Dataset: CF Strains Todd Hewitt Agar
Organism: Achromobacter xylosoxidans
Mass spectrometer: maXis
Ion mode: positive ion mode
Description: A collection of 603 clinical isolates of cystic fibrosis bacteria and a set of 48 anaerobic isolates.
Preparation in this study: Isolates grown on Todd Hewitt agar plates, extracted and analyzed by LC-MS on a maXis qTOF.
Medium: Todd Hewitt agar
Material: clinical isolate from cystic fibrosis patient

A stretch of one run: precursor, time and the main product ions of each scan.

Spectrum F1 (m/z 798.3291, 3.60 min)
# Product m/z	I(rel) [%]
120.086	19
185.087	30
198.124	23
229.155	48
229.195	18
230.115	18
245.130	24
256.129	17
289.158	20
326.170	23
355.152	17
370.180	17
397.153	19
407.656	18
414.223	17
421.198	19
422.238	20
428.206	21
440.244	41
457.236	18
459.180	17
473.202	24
488.740	20
496.270	23
514.288	25
529.198	19
538.260	17
560.280	21
569.309	21
583.244	18
598.281	23
663.287	18
703.314	18
758.407	18
781.291	20
798.330	100

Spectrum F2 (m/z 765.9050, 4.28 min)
# Product m/z	I(rel) [%]
147.078	12
152.172	9
188.064	8
223.108	11
229.154	10
230.114	92
231.116	12
232.123	11
244.130	100
245.126	15
246.135	12
263.151	9
317.143	14
324.229	8
337.226	11
340.163	9
360.191	12
365.215	9
405.836	8
430.228	14
442.252	9
488.257	8
501.302	10
507.256	17
525.277	8
527.283	15
529.303	19
530.300	8
545.293	10
590.338	8
594.325	22
609.337	12
610.345	11
656.326	17
692.365	10
693.367	9

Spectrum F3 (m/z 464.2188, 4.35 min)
# Product m/z	I(rel) [%]
120.080	19
121.086	18
133.060	21
136.075	25
138.087	17
166.074	22
169.136	18
171.114	18
178.165	17
201.129	20
217.133	18
223.875	18
228.103	17
235.139	17
250.151	17
250.186	17
254.074	19
311.127	17
318.229	16
323.164	23
326.664	19
331.909	19
333.156	21
349.172	18
358.143	45
375.262	18
386.665	17
393.674	22
402.168	17
407.679	100
407.725	23
408.176	96
446.103	18
461.189	17
461.293	16
464.215	73

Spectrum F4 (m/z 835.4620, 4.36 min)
# Product m/z	I(rel) [%]
120.083	30
136.072	33
137.077	27
181.096	26
229.156	100
230.083	26
292.126	72
293.126	24
383.233	36
404.803	26
405.672	25
421.174	89
422.167	32
440.254	33
442.282	24
464.225	28
470.313	23
478.249	24
488.243	24
509.272	29
523.244	28
564.345	30
579.769	25
617.295	56
624.882	57
625.372	57
644.643	27
646.229	24
720.915	25
730.370	50
731.329	25
731.727	27
770.327	25
776.071	25
813.284	26
835.461	84

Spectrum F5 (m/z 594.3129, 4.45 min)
# Product m/z	I(rel) [%]
86.062	13
101.068	15
136.078	14
143.115	13
148.060	14
217.089	14
227.097	13
229.153	23
230.143	13
244.129	36
245.112	100
246.117	32
254.112	13
263.134	13
307.181	18
343.206	14
348.206	14
384.732	13
414.018	13
431.677	14
432.747	14
448.815	14
455.269	47
465.677	14
467.777	15
472.295	20
488.309	13
523.761	14
543.233	15
544.768	13
554.022	13
581.344	18
582.313	14
583.319	27
584.324	19
585.323	13

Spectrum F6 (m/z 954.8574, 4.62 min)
# Product m/z	I(rel) [%]
200.162	18
227.099	31
227.128	17
229.154	12
232.177	15
245.118	16
274.330	14
326.186	15
344.181	100
345.188	17
346.172	22
354.095	12
355.149	13
362.978	12
417.199	13
428.222	14
455.248	15
512.245	12
576.355	13
583.326	16
606.814	13
638.340	15
665.384	13
702.827	12
729.242	14
734.874	16
772.396	17
781.739	17
797.177	12
836.887	18
863.276	13
870.463	13
870.839	19
896.985	13
919.503	13
934.440	14

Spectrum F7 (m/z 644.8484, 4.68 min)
# Product m/z	I(rel) [%]
84.000	20
87.100	19
136.074	18
199.110	25
201.120	22
211.142	18
227.100	30
229.130	22
229.156	25
230.107	30
241.153	42
247.133	17
315.214	17
342.178	28
344.181	100
345.045	20
345.184	27
345.669	19
368.712	17
383.236	19
419.720	18
440.235	20
454.246	18
455.264	36
456.261	26
472.242	21
536.295	19
562.824	17
566.760	18
576.288	21
583.319	64
584.333	26
585.280	19
625.540	17
630.807	17
633.661	19

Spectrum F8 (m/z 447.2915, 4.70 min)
# Product m/z	I(rel) [%]
84.078	6
107.051	8
110.072	9
126.055	8
131.054	8
136.078	8
147.102	8
152.105	8
152.145	9
158.034	10
175.105	7
191.999	6
205.106	8
209.149	10
223.155	8
226.159	8
240.952	6
242.999	8
253.020	9
255.079	8
262.911	8
264.991	7
270.907	5
286.120	7
329.212	6
332.173	9
333.036	9
335.147	5
336.922	6
347.346	6
361.144	6
370.666	8
372.198	9
372.248	6
382.660	6
447.291	100

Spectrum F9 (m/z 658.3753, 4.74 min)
# Product m/z	I(rel) [%]
133.085	10
146.062	11
173.124	11
193.097	10
201.126	10
205.782	11
211.146	13
213.107	14
214.138	12
215.142	10
227.096	10
245.112	100
245.137	20
245.164	11
255.105	10
290.132	10
334.907	10
340.163	21
342.182	15
367.161	10
415.739	13
425.247	12
432.230	11
453.242	11
456.275	11
474.734	10
484.197	10
537.305	11
552.797	10
567.537	11
583.317	16
584.327	21
635.349	16
636.327	12
653.337	10
653.373	12

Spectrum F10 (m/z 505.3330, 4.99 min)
# Product m/z	I(rel) [%]
112.996	13
131.006	12
155.084	8
157.018	10
167.017	8
186.974	8
208.919	8
216.135	9
226.156	9
234.954	12
251.072	10
258.951	13
263.969	12
274.159	12
295.141	8
301.206	11
305.058	8
321.214	12
334.997	9
341.241	12
345.071	13
369.193	9
374.079	13
374.733	11
375.205	14
378.193	12
389.181	8
413.269	13
415.118	10
415.256	10
417.248	8
425.351	13
431.081	10
466.075	12
471.102	9
505.335	100

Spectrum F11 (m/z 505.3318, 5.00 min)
# Product m/z	I(rel) [%]
87.103	12
116.065	9
117.070	9
122.069	8
129.096	11
131.001	8
148.821	11
149.037	12
175.034	8
188.074	11
199.134	9
231.124	8
254.838	10
260.967	11
263.988	11
272.026	10
280.102	11
291.124	13
295.185	9
302.149	11
306.870	10
314.671	9
317.870	10
337.115	12
354.069	12
358.090	11
358.910	9
367.899	10
378.108	8
395.098	8
412.191	9
413.265	12
413.487	10
415.267	10
433.172	10
505.334	100

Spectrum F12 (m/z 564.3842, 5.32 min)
# Product m/z	I(rel) [%]
135.005	14
151.041	13
161.020	14
171.068	21
177.005	13
195.977	17
206.967	10
209.120	10
224.938	13
224.971	12
228.984	17
229.116	14
288.992	13
308.202	12
324.895	13
332.971	19
337.126	18
344.949	12
362.858	14
365.224	12
373.054	12
375.184	12
395.474	12
402.000	19
415.107	15
415.698	16
419.045	13
466.256	11
493.192	10
505.354	14
507.331	17
517.981	12
561.477	13
562.038	14
562.877	10
564.384	100

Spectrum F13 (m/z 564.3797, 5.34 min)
# Product m/z	I(rel) [%]
110.078	18
142.953	22
170.006	28
188.961	19
201.160	26
230.161	20
256.752	21
257.004	20
272.089	17
281.108	20
314.104	29
316.136	20
330.971	18
335.223	21
352.030	19
356.096	21
360.189	19
370.865	21
375.134	21
377.204	19
381.036	18
382.065	23
395.020	20
412.014	25
412.107	29
413.990	22
419.961	30
432.904	18
446.934	22
477.114	24
489.130	21
496.965	25
544.345	19
552.142	33
558.734	20
564.386	100

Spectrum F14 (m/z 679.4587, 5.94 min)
# Product m/z	I(rel) [%]
122.070	9
135.000	6
151.007	7
292.028	7
293.218	6
297.167	8
306.846	7
312.264	9
342.050	7
344.999	6
355.140	7
370.985	8
393.938	7
404.727	6
418.789	6
421.931	6
441.237	9
452.888	6
475.223	6
494.774	9
499.339	7
500.842	7
514.300	8
527.197	7
530.873	8
547.234	10
548.896	9
566.202	7
589.791	6
591.100	6
597.570	8
598.256	8
601.289	7
659.450	8
677.454	10
679.459	100

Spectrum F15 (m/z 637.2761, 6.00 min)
# Product m/z	I(rel) [%]
91.057	17
109.104	9
123.133	10
139.110	14
149.129	16
155.010	14
193.987	9
199.177	13
209.023	16
224.027	12
233.048	12
237.209	15
260.946	14
278.213	9
285.096	10
311.261	100
311.310	11
312.008	10
312.264	10
333.069	15
341.966	11
354.006	10
360.990	9
365.099	11
366.784	9
374.950	14
377.854	9
410.970	14
422.937	9
427.010	10
432.917	11
462.962	13
473.345	9
498.780	10
538.744	10
548.100	9

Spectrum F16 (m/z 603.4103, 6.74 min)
# Product m/z	I(rel) [%]
86.097	9
150.051	9
177.068	10
202.105	13
225.120	11
287.133	7
287.942	9
293.136	12
297.204	11
297.941	8
301.113	9
302.938	12
314.146	9
348.982	9
355.215	9
371.167	8
372.158	7
391.153	7
397.112	8
425.171	11
427.018	11
432.912	9
476.216	8
477.327	11
479.179	8
485.483	10
505.108	8
507.125	8
515.137	11
522.965	8
527.069	9
545.872	9
546.151	7
560.111	9
588.401	8
603.407	100

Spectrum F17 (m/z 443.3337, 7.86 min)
# Product m/z	I(rel) [%]
163.110	6
164.928	6
200.872	7
205.112	8
213.004	6
219.203	8
228.963	5
240.872	9
243.126	6
258.939	5
259.758	5
262.128	8
279.158	8
296.957	9
316.921	5
331.206	8
341.329	11
342.318	9
345.241	8
346.935	6
349.283	6
385.180	4
399.294	9
439.493	4
443.332	100

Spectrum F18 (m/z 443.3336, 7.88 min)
# Product m/z	I(rel) [%]
95.089	14
131.002	6
133.049	6
142.946	5
149.064	8
157.084	10
167.993	9
175.143	7
188.962	9
203.955	7
208.991	7
222.874	5
227.120	7
271.081	8
311.261	8
311.296	9
316.229	7
325.003	4
330.007	7
341.000	8
341.191	6
343.176	8
346.166	10
357.151	8
360.265	10
382.996	8
386.224	5
424.459	6
428.042	9
428.223	6
443.335	100

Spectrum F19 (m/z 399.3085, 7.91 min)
# Product m/z	I(rel) [%]
109.102	9
113.019	9
115.083	11
123.040	6
163.062	6
169.949	8
193.105	9
229.159	10
242.898	10
248.914	9
259.243	8
269.090	9
279.093	7
280.007	11
281.122	10
296.293	8
299.017	10
315.159	5
321.222	14
331.160	4
338.208	9
343.216	9
356.217	7
358.148	7
381.301	6
397.240	4
399.308	100

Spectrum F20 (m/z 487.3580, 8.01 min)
# Product m/z	I(rel) [%]
119.837	6
164.076	12
190.125	10
199.126	12
219.120	13
238.146	7
259.172	7
270.917	15
271.175	10
279.969	7
302.198	11
314.252	9
326.926	10
337.086	11
340.107	8
385.258	12
411.695	6
420.205	8
422.160	11
433.185	9
454.137	10
484.463	10
484.905	5
485.273	6
487.358	100

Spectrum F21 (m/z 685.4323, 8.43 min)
# Product m/z	I(rel) [%]
81.071	2
107.975	2
131.824	2
180.989	2
200.954	2
222.152	2
228.124	2
231.031	2
233.035	2
253.080	2
255.229	2
293.146	2
293.177	2
296.176	2
351.247	2
352.753	2
353.266	100
353.889	2
354.268	30
354.321	2
354.364	2
355.151	2
355.275	4
356.264	2
357.669	2
371.956	2
394.292	2
474.503	2
547.465	4
547.843	2
556.278	2
645.424	2
658.086	2
664.466	2
681.328	2
685.436	32

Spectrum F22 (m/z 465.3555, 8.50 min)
# Product m/z	I(rel) [%]
85.104	5
112.051	11
118.101	10
122.855	8
123.124	12
142.941	11
158.044	8
158.923	9
175.140	5
176.785	8
178.064	11
186.954	13
212.900	8
239.224	8
300.007	9
311.095	8
311.288	12
311.337	10
313.203	8
315.289	6
353.236	15
368.353	11
370.360	6
371.884	8
379.327	5
419.912	10
426.969	7
442.403	9
445.192	9
463.292	11
465.355	100

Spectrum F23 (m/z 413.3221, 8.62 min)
# Product m/z	I(rel) [%]
100.041	7
102.066	7
109.938	8
128.953	7
130.163	8
153.053	13
172.057	10
174.170	9
177.071	11
183.137	6
191.027	7
217.252	6
243.229	7
275.154	7
301.134	9
301.206	9
305.187	10
327.073	6
371.182	7
371.232	8
410.483	8
411.296	7
411.505	5
413.324	100

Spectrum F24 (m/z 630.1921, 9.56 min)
# Product m/z	I(rel) [%]
107.965	12
164.918	11
182.082	21
223.064	65
224.074	21
225.065	23
248.133	11
264.277	11
265.137	11
266.139	16
267.138	18
267.996	11
268.974	17
272.178	12
281.050	20
285.012	31
286.004	24
293.212	11
299.060	58
300.058	14
301.062	13
304.015	12
355.070	100
356.069	28
357.071	15
359.028	20
364.856	11
381.192	12
429.102	14
459.252	12
464.299	17
501.866	12
520.273	12
591.420	13
593.391	12
627.417	14

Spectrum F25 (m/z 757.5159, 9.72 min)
# Product m/z	I(rel) [%]
115.083	11
117.091	17
132.105	11
157.101	11
175.133	25
184.072	16
186.121	12
215.156	11
217.177	15
227.030	11
230.143	14
233.176	19
234.182	12
241.097	10
251.189	13
262.209	12
272.972	10
273.185	10
287.180	10
349.262	19
360.744	11
380.180	10
382.855	10
447.292	10
456.309	12
470.930	12
541.414	11
563.389	10
585.392	15
586.109	10
591.168	10
750.156	10
755.076	10
755.523	14
755.622	16
757.520	100

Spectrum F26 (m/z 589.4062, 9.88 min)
# Product m/z	I(rel) [%]
88.110	9
97.065	9
109.062	11
137.073	13
184.887	11
190.122	11
197.112	12
199.130	100
200.137	17
201.123	8
203.141	10
240.135	8
276.156	8
281.291	9
286.147	11
287.153	7
290.142	10
291.196	10
301.134	8
305.007	9
309.337	11
315.214	9
319.158	8
320.307	15
327.329	11
350.353	8
365.213	8
378.232	15
413.266	28
413.318	8
414.267	8
467.197	13
473.301	11
493.342	12
553.366	11
587.539	8

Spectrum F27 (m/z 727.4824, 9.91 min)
# Product m/z	I(rel) [%]
86.094	8
87.046	7
117.091	7
124.864	10
175.132	26
185.153	13
203.133	7
206.898	9
262.142	7
284.814	9
328.762	7
333.193	7
337.103	30
343.202	17
361.217	20
388.239	7
413.258	8
417.295	10
429.239	8
447.443	8
475.341	9
477.330	10
489.438	7
552.379	7
587.544	8
608.397	10
627.531	8
631.637	9
641.437	8
642.450	12
685.434	100
686.440	52
687.437	14
688.436	8
704.432	12
727.486	19

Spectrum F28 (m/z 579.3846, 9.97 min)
# Product m/z	I(rel) [%]
87.042	11
99.075	14
158.019	14
184.885	11
221.188	12
240.107	14
249.087	11
250.144	12
275.088	14
280.156	14
282.169	10
282.283	13
283.265	13
320.196	11
326.294	11
335.220	11
339.149	14
355.241	15
390.913	14
411.191	11
433.231	11
437.229	10
441.291	13
465.235	13
466.247	11
466.263	11
467.249	26
468.271	15
477.336	12
497.333	11
539.274	10
541.413	12
575.387	10
576.398	29
577.378	19
579.384	100

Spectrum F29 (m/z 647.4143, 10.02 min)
# Product m/z	I(rel) [%]
133.099	8
140.068	8
157.121	8
170.001	7
197.114	7
219.135	7
235.127	10
253.140	8
259.144	6
263.126	14
264.134	7
277.126	7
281.141	15
281.262	7
299.150	7
300.148	11
311.141	8
347.142	6
371.175	8
372.252	8
388.237	7
405.459	7
406.196	8
424.737	7
446.787	7
475.261	9
503.292	7
529.353	7
535.412	9
538.347	8
621.773	9
644.360	9
644.814	7
645.488	100
645.569	12
647.417	57

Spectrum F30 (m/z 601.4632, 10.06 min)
# Product m/z	I(rel) [%]
127.034	4
163.003	4
170.016	4
171.010	5
176.062	4
184.895	4
195.101	5
221.087	5
225.116	5
230.149	5
233.078	4
242.281	4
245.170	5
263.153	5
269.250	5
293.184	5
315.098	5
331.231	4
344.229	4
371.167	4
422.257	5
423.254	4
433.363	4
437.411	4
451.142	5
468.194	5
518.998	5
534.451	5
583.661	4
597.827	4
598.393	5
598.610	4
598.906	5
599.418	5
599.476	6
601.461	100
